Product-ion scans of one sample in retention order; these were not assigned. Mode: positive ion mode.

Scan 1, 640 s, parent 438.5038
438.4998 = 100
437.2895 = 17

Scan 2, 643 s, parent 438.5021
438.5037 = 100
437.3786 = 28

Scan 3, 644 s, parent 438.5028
438.5033 = 100
214.2553 = 25

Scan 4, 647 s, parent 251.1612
172.0967 = 100
194.0775 = 11
186.1129 = 9
192.0752 = 6

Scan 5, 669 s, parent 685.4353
685.4346 = 100
254.1013 = 5

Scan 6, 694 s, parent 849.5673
849.5703 = 100
783.4312 = 19
555.2189 = 8
847.6322 = 6
784.4313 = 6
190.1062 = 6
585.4494 = 5
510.3130 = 4
509.3113 = 4
779.5546 = 4
262.2490 = 4
291.1915 = 4
150.0980 = 3
577.3752 = 3

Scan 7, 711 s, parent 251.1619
172.0970 = 100
194.0766 = 13
249.1099 = 6
186.1137 = 6

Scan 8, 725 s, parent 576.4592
576.4604 = 100
573.5175 = 12
574.3875 = 8
334.2388 = 8
335.2399 = 5

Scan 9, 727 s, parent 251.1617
172.0961 = 100
186.1121 = 12
194.0775 = 7

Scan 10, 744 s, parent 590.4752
590.4756 = 100
348.2523 = 6
587.4089 = 6

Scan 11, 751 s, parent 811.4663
811.4658 = 100
583.2549 = 24
555.2230 = 22
584.2650 = 12
329.0242 = 9
556.2249 = 8
557.2212 = 6
809.4561 = 5
270.9968 = 5
453.3382 = 4

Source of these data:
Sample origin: Cyanobacteria
Mass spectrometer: maXis
Study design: A library of fractions from cyanobacterial collections was profiled by LC-MS/MS for natural product discovery on plates 32, 33 and 34. Runs are fractions of different collections plus solvent blanks; no experimental groups are compared.
Dataset: Cyanobacteria Plate 32 33 34
